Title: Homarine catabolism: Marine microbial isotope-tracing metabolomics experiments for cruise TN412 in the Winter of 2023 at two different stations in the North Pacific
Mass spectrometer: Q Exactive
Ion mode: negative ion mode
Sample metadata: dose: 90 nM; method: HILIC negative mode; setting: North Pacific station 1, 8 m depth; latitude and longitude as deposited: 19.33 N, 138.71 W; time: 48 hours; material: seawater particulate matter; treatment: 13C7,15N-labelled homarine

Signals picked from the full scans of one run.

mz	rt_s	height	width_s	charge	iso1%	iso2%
71.013	1048	4.7e4	86	-	-	-
166.054	1049	2.2e5	374	-	-	-
256.236	1049	2.4e4	8	-	-	-
61.017	1050	1.4e5	11	-	-	-
123.901	1051	2.6e4	24	-	-	-
61.027	1052	6.9e4	19	-	-	-
61.003	1052	5.1e4	21	-	-	-
224.906	1052	3.2e4	15	-	-	-
146.024	1053	4.3e4	37	-	-	-
123.919	1053	1.9e4	9	-	-	-
115.075	1054	2.4e5	246	-	-	-
121.029	1054	2.0e5	23	-	-	-
165.019	1054	1.6e5	12	-	-	-
102.055	1054	5.3e4	27	-	-	-
98.966	1054	3.9e4	12	-	-	-
181.958	1054	2.6e4	7	-	-	-
123.875	1054	2.3e4	19	-	-	-
192.972	1055	4.0e4	24	-	-	-
150.959	1056	4.1e4	8	-	-	-
191.975	1056	3.6e4	39	-	-	-
292.914	1056	3.1e4	7	-	-	-
138.019	1057	7.4e4	98	-	-	-
96.976	1057	3.5e4	19	-	-	-
199.170	1057	3.2e4	51	-	-	-
274.916	1057	3.0e4	25	-	-	-
110.939	1058	2.9e4	25	-	-	-
61.001	1059	1.5e5	6	-	-	-
61.027	1059	6.4e4	16	-	-	-
192.910	1060	2.9e4	11	-	-	-
250.948	1061	3.0e4	18	-	-	-
141.001	1062	8.5e4	19	-	-	-
98.966	1062	3.7e4	12	-	-	-
173.977	1063	3.7e4	32	-	-	-
252.921	1064	4.4e4	11	-	-	-
212.133	1064	4.3e4	63	-	-	-
272.925	1064	3.0e4	7	-	-	-
78.918	1064	2.9e4	8	-	-	-
215.010	1064	2.5e4	7	-	-	-
107.035	1065	1.3e5	11	-	-	-
163.062	1065	4.5e4	16	-	-	-
121.051	1065	2.7e4	9	-	-	-
134.035	1065	2.7e4	8	-	-	-
156.908	1066	4.4e4	13	-	-	-
114.935	1066	2.7e4	29	-	-	-
99.925	1067	8.9e4	14	-	-	-
184.938	1067	4.1e4	27	-	-	-
148.051	1067	4.0e4	12	-	-	-
123.055	1067	2.5e4	11	-	-	-
90.009	1067	2.5e4	8	-	-	-
117.928	1068	2.1e5	16	-	-	-
194.906	1068	1.4e5	14	-	-	-
114.933	1068	1.0e5	14	-	-	-
134.894	1068	8.7e4	11	-	-	-
118.926	1068	6.4e4	16	-	-	-
304.921	1068	2.9e4	38	-	-	-
112.985	1068	2.9e4	5	-	-	-
83.024	1070	1.5e5	9	-	-	-
68.013	1070	5.3e4	8	-	-	-
134.981	1071	9.6e4	84	-	-	-
212.018	1072	4.2e4	16	-	-	-
143.071	1072	3.3e4	17	-	-	-
114.019	1072	2.6e4	8	-	-	-
80.916	1073	3.6e4	59	-	-	-
143.915	1073	3.6e4	11	-	-	-
113.023	1073	2.2e4	7	-	-	-
61.027	1075	6.5e4	20	-	-	-
165.040	1075	2.0e4	7	-	-	-
116.959	1076	3.3e4	8	-	-	-
322.919	1077	2.8e4	39	-	-	-
174.941	1077	2.5e4	9	-	-	-
239.949	1080	2.7e4	11	-	-	-
96.976	1084	3.0e4	16	-	-	-
192.910	1084	2.9e4	13	-	-	-
238.949	1085	7.6e4	122	-	-	-
151.039	1085	4.5e4	53	-	-	-
74.990	1085	2.7e4	16	-	-	-
280.906	1086	4.7e4	21	-	-	-
192.972	1086	3.2e4	15	-	-	-
123.901	1086	2.9e4	13	-	-	-
61.036	1087	8.1e4	85	-	-	-
61.017	1088	1.5e5	11	-	-	-
92.049	1088	1.2e5	53	-	-	-
141.001	1088	8.8e4	15	-	-	-
250.948	1088	3.2e4	6	-	-	-
166.957	1088	3.1e4	12	-	-	-
123.877	1088	2.1e4	14	-	-	-
61.027	1089	7.5e4	11	-	-	-
132.056	1089	4.5e4	13	-	-	-
61.017	1090	9.7e4	10	-	-	-
222.915	1091	5.9e4	21	-	-	-
134.972	1091	2.3e4	11	-	-	-
256.947	1091	5.0e4	96	-	-	-
157.011	1091	3.7e4	27	-	-	-
211.278	1091	3.5e4	73	-	-	-
61.043	1091	3.2e4	18	-	-	-
169.098	1092	5.0e4	16	-	-	-
212.018	1092	4.4e4	46	-	-	-
91.021	1093	2.1e5	14	-	-	-
61.037	1093	3.4e4	8	-	-	-
150.959	1093	3.4e4	47	-	-	-
78.918	1093	3.2e4	18	-	-	-
106.040	1094	2.6e5	13	-	-	-
246.930	1094	8.0e4	84	-	-	-
118.926	1094	3.5e4	25	-	-	-
87.019	1094	2.8e4	13	-	-	-
214.082	1095	1.4e5	9	-	-	-
272.925	1095	4.5e4	53	-	-	-
71.013	1095	3.2e4	12	-	-	-
174.941	1096	2.9e4	7	-	-	-
149.962	1096	2.0e4	10	-	-	-
182.955	1097	2.7e4	17	-	-	-
252.921	1098	3.0e4	5	-	-	-
107.049	1098	2.7e4	16	-	-	-
117.091	1099	6.4e4	31	-	-	-
61.027	1099	5.6e4	15	-	-	-
61.017	1102	8.4e4	8	-	-	-
214.934	1102	5.2e4	28	-	-	-
132.983	1103	2.9e5	80	-	-	-
93.017	1104	2.6e4	13	-	-	-
110.939	1105	3.2e4	30	-	-	-
235.121	1105	2.9e4	9	-	-	-
212.133	1106	3.7e4	22	-	-	-
192.972	1108	4.3e4	17	-	-	-
199.170	1108	3.1e4	10	-	-	-
123.924	1108	2.4e4	25	-	-	-
133.032	1108	2.0e4	10	-	-	-
91.021	1109	1.8e5	16	-	-	-
145.097	1109	4.7e4	17	-	-	-
283.629	1109	3.8e4	59	-	-	-
239.949	1109	3.1e4	9	-	-	-
134.972	1109	2.4e4	8	-	-	-
83.024	1110	2.5e5	4	-	-	-
109.040	1110	1.6e5	5	-	-	-
61.003	1110	1.6e5	5	-	-	-
107.035	1110	1.6e5	7	-	-	-
91.029	1110	1.1e5	4	-	-	-
132.056	1110	7.6e4	8	-	-	-
142.962	1110	3.9e4	49	-	-	-
99.044	1110	2.8e4	9	-	-	-
61.027	1111	6.0e4	13	-	-	-
215.010	1111	2.7e4	13	-	-	-
107.049	1112	3.2e4	14	-	-	-
181.958	1112	2.8e4	15	-	-	-
186.933	1113	5.1e4	33	-	-	-
96.976	1113	2.6e4	26	-	-	-
250.948	1114	3.8e4	21	-	-	-
256.236	1114	3.2e4	16	-	-	-
61.009	1114	3.2e4	9	-	-	-
226.904	1114	2.6e4	11	-	-	-
190.974	1116	9.8e4	121	-	-	-
162.959	1117	4.7e4	69	-	-	-
61.037	1117	3.6e4	16	-	-	-
87.044	1118	2.1e5	165	-	-	-
191.975	1119	4.3e4	42	-	-	-
322.919	1119	4.1e4	28	-	-	-
154.959	1120	4.1e4	25	-	-	-
134.972	1123	2.2e4	5	-	-	-
188.954	1124	5.8e4	95	-	-	-
192.972	1124	3.6e4	44	-	-	-
96.976	1124	3.5e4	30	-	-	-
68.013	1125	5.3e4	8	-	-	-
174.974	1125	4.7e4	7	-	-	-
61.027	1126	6.7e4	8	-	-	-
109.941	1126	4.9e4	51	-	-	-
212.132	1126	4.3e4	40	-	-	-
61.017	1127	2.0e5	13	-	-	-
134.981	1127	9.9e4	66	-	-	-
212.876	1127	3.5e4	21	-	-	-
99.044	1127	3.2e4	9	-	-	-
115.003	1127	2.5e4	9	-	-	-
165.040	1127	2.4e4	10	-	-	-
215.010	1128	3.7e4	8	-	-	-
181.958	1128	2.6e4	16	-	-	-
61.017	1129	1.4e5	9	-	-	-
123.879	1129	2.3e4	26	-	-	-
174.941	1130	2.8e4	20	-	-	-
192.963	1131	3.7e4	8	-	-	-
90.009	1132	3.8e4	15	-	-	-
93.008	1132	3.6e4	14	-	-	-
137.940	1133	2.2e5	60	-	-	-
61.005	1133	4.8e4	11	-	-	-
149.962	1133	4.5e4	7	-	-	-
272.924	1133	3.5e4	13	-	-	-
226.905	1133	2.7e4	17	-	-	-
172.976	1134	1.4e5	133	-	-	-
173.977	1134	3.9e4	15	-	-	-
115.920	1134	2.0e4	8	-	-	-
83.024	1135	1.9e5	5	-	-	-
150.959	1135	3.1e4	16	-	-	-
338.896	1135	3.1e4	8	-	-	-
206.952	1136	8.3e4	38	-	-	-
198.956	1136	6.7e4	71	-	-	-
134.960	1136	3.1e4	15	-	-	-
250.948	1136	2.9e4	10	-	-	-
141.966	1137	4.0e4	55	-	-	-
143.071	1137	3.0e4	8	-	-	-
184.938	1138	1.0e5	37	-	-	-
141.001	1138	9.4e4	96	-	-	-
80.916	1139	4.5e4	26	-	-	-
304.921	1139	2.6e4	4	-	-	-
118.926	1140	3.0e4	4	-	-	-
61.027	1141	5.7e4	17	-	-	-
61.115	1142	1.6e5	19	-	-	-
212.876	1142	3.4e4	8	-	-	-
139.937	1142	3.5e4	50	-	-	-
78.918	1143	3.5e4	41	-	-	-
107.049	1143	2.5e4	10	-	-	-
135.970	1144	2.4e4	7	-	-	-
278.872	1147	7.5e4	15	-	-	-
358.843	1147	5.5e4	8	-	-	-
154.959	1147	3.7e4	9	-	-	-
301.855	1148	3.1e4	12	-	-	-
340.846	1149	7.1e4	16	-	-	-
294.850	1149	5.2e4	7	-	-	-
276.839	1149	4.9e4	13	-	-	-
118.926	1149	3.6e4	36	-	-	-
98.955	1149	3.0e4	36	-	-	-
276.848	1149	2.9e4	12	-	-	-
334.830	1149	2.5e4	5	-	-	-
61.017	1150	1.2e5	9	-	-	-
139.432	1150	5.2e4	7	-	-	-
208.902	1150	5.1e4	14	-	-	-
268.850	1150	4.6e4	7	-	-	-
237.124	1150	4.5e4	51	-	-	-
288.846	1150	4.2e4	7	-	-	-
199.170	1150	3.0e4	25	-	-	-
115.003	1150	2.2e4	6	-	-	-
260.874	1151	2.4e5	14	-	-	-
260.861	1151	1.9e5	12	-	-	-
280.860	1151	1.1e5	10	-	-	-
261.861	1151	6.3e4	8	-	-	-
146.920	1151	5.6e4	10	-	-	-
240.896	1151	5.1e4	12	-	-	-
145.051	1151	3.6e4	7	-	-	-
90.009	1151	3.1e4	27	-	-	-
138.931	1152	2.2e5	12	-	-	-
78.958	1152	1.9e5	12	-	-	-
249.877	1152	1.2e5	11	-	-	-
282.856	1152	9.7e4	13	-	-	-
260.868	1152	9.3e4	9	-	-	-
167.927	1152	8.7e4	8	-	-	-
257.865	1152	6.3e4	8	-	-	-
268.856	1152	5.9e4	9	-	-	-
500.774	1152	4.5e4	7	-	-	-
139.930	1152	4.0e4	10	-	-	-
271.859	1153	6.5e4	11	-	-	-
478.791	1153	5.8e4	8	-	-	-
309.853	1153	3.9e4	10	-	-	-
283.630	1153	3.7e4	30	-	-	-
313.844	1153	2.9e4	14	-	-	-
143.071	1153	2.3e4	8	-	-	-
300.854	1154	1.9e5	14	-	-	-
318.852	1154	4.8e4	18	-	-	-
215.010	1154	2.9e4	11	-	-	-
157.011	1155	3.8e4	25	-	-	-
320.852	1155	3.6e4	10	-	-	-
196.923	1155	3.5e4	7	-	-	-
61.017	1157	1.2e5	17	-	-	-
68.013	1159	6.2e4	7	-	-	-
92.024	1159	5.3e4	9	-	-	-
186.933	1159	3.6e4	6	-	-	-
81.045	1159	2.1e4	8	-	-	-
135.970	1160	2.4e4	8	-	-	-
174.965	1162	2.4e4	8	-	-	-
173.104	1164	5.4e4	20	-	-	-
250.948	1164	3.2e4	25	-	-	-
95.024	1166	4.4e4	11	-	-	-
93.008	1166	4.1e4	12	-	-	-
61.017	1167	1.8e5	6	-	-	-
210.059	1167	7.6e4	14	-	-	-
166.957	1167	3.7e4	8	-	-	-
98.966	1167	3.7e4	32	-	-	-
240.946	1167	2.1e4	6	-	-	-
214.082	1168	1.2e5	16	-	-	-
212.018	1168	4.4e4	38	-	-	-
322.919	1168	3.5e4	8	-	-	-
169.098	1169	4.8e4	83	-	-	-
107.024	1169	3.9e4	5	-	-	-
80.916	1169	3.5e4	17	-	-	-
215.010	1169	3.1e4	8	-	-	-
61.001	1170	2.0e5	8	-	-	-
186.933	1170	3.5e4	13	-	-	-
194.930	1170	3.3e4	41	-	-	-
272.925	1170	3.2e4	13	-	-	-
61.027	1171	7.0e4	43	-	-	-
71.013	1171	2.5e4	7	-	-	-
123.924	1172	2.2e4	10	-	-	-
149.962	1173	3.2e4	8	-	-	-
87.019	1173	3.1e4	13	-	-	-
194.952	1173	2.5e4	8	-	-	-
199.170	1174	4.0e4	34	-	-	-
337.906	1174	3.4e4	9	-	-	-
115.003	1174	2.0e4	9	-	-	-
212.015	1175	3.7e4	4	-	-	-
188.939	1175	2.1e4	6	-	-	-
222.915	1175	4.9e4	68	-	-	-
257.948	1176	2.5e4	9	-	-	-
272.925	1178	5.3e4	34	-	-	-
157.011	1178	3.8e4	36	-	-	-
99.019	1178	2.6e4	6	-	-	-
83.024	1179	2.9e5	6	-	-	-
105.045	1179	6.9e4	9	-	-	-
100.039	1179	2.5e4	8	-	-	-
123.878	1179	2.4e4	12	-	-	-
142.962	1180	4.4e4	42	-	-	-
173.977	1181	4.2e4	33	-	-	-
211.278	1181	3.9e4	60	-	-	-
212.876	1181	3.6e4	71	-	-	-
156.939	1182	5.2e4	37	-	-	-
143.071	1182	3.1e4	33	-	-	-
118.040	1183	9.0e4	15	-	-	-
93.008	1183	3.3e4	8	-	-	-
80.916	1185	3.6e4	9	-	-	-
71.013	1186	3.6e4	10	-	-	-
214.080	1187	1.4e5	194	-	-	-
107.024	1188	7.0e4	17	-	-	-
66.009	1188	4.9e4	11	-	-	-
100.039	1188	3.1e4	6	-	-	-
145.051	1189	1.1e5	9	-	-	-
138.066	1189	4.3e4	26	-	-	-
146.072	1189	3.7e4	16	-	-	-
99.019	1189	3.5e4	25	-	-	-
206.937	1189	3.0e4	13	-	-	-
140.046	1189	2.9e4	9	-	-	-
93.017	1189	1.9e4	5	-	-	-
214.081	1190	1.2e5	12	-	-	-
228.070	1190	3.2e4	6	-	-	-
96.976	1190	2.6e4	6	-	-	-
141.001	1191	8.6e4	63	-	-	-
61.027	1191	6.5e4	8	-	-	-
162.959	1191	4.6e4	68	-	-	-
177.078	1191	3.6e4	12	-	-	-
96.008	1191	3.3e4	21	-	-	-
256.236	1191	3.2e4	14	-	-	-
118.926	1191	3.0e4	14	-	-	-
61.036	1192	9.4e4	118	-	-	-
178.915	1192	6.2e4	8	-	-	-
283.629	1192	3.6e4	15	-	-	-
98.966	1192	3.5e4	28	-	-	-
61.002	1193	1.4e5	8	-	-	-
65.997	1193	7.2e4	21	-	-	-
107.043	1193	7.0e4	20	-	-	-
171.067	1193	6.6e4	23	-	-	-
139.050	1193	3.1e4	8	-	-	-
127.050	1193	2.3e4	8	-	-	-
136.051	1193	1.0e5	15	-	-	-
81.045	1193	7.8e4	27	-	-	-
108.019	1193	5.3e4	21	-	-	-
152.046	1193	2.2e4	13	-	-	-
121.051	1194	9.2e4	13	-	-	-
318.858	1194	8.6e4	15	-	-	-
147.067	1194	4.5e4	26	-	-	-
237.124	1194	4.3e4	21	-	-	-
149.046	1194	3.5e4	22	-	-	-
144.056	1194	3.0e4	5	-	-	-
133.032	1194	2.8e4	9	-	-	-
132.056	1195	2.3e5	12	-	-	-
105.045	1195	1.5e5	6	-	-	-
148.051	1195	1.4e5	7	-	-	-
120.056	1195	1.4e5	9	-	-	-
61.017	1195	1.3e5	8	-	-	-
92.024	1195	1.2e5	9	-	-	-
131.035	1195	1.1e5	4	-	-	-
134.035	1195	1.0e5	13	-	-	-
130.040	1195	8.0e4	13	-	-	-
157.051	1195	8.0e4	13	-	-	-
90.009	1195	7.5e4	9	-	-	-
162.067	1195	5.9e4	11	-	-	-
175.062	1195	5.5e4	15	-	-	-
111.055	1195	4.8e4	26	-	-	-
119.024	1195	4.5e4	10	-	-	-
189.078	1195	3.7e4	6	-	-	-
96.056	1195	3.6e4	13	-	-	-
116.024	1195	3.0e4	7	-	-	-
133.040	1195	2.9e4	11	-	-	-
150.030	1195	2.3e4	11	-	-	-
174.965	1196	3.9e4	39	-	-	-
212.950	1197	3.2e4	7	-	-	-
140.965	1198	2.3e5	114	-	-	-
61.002	1199	1.1e5	5	-	-	-
112.985	1199	4.0e4	42	-	-	-
148.112	1199	3.6e4	43	-	-	-
322.919	1199	3.5e4	14	-	-	-
61.037	1199	3.4e4	8	-	-	-
99.044	1199	2.8e4	7	-	-	-
215.010	1202	3.8e4	23	-	-	-
239.949	1202	3.0e4	8	-	-	-
194.952	1202	2.8e4	11	-	-	-
192.972	1203	4.3e4	88	-	-	-
174.941	1203	3.7e4	8	-	-	-
214.934	1204	5.2e4	57	-	-	-
80.916	1204	3.4e4	17	-	-	-
191.975	1205	4.1e4	118	-	-	-
212.133	1207	4.5e4	97	-	-	-
250.948	1207	3.9e4	35	-	-	-
150.959	1207	2.7e4	17	-	-	-
337.906	1207	2.7e4	14	-	-	-
162.067	1208	3.9e4	9	-	-	-
149.962	1208	3.0e4	11	-	-	-
198.956	1209	7.7e4	90	-	-	-
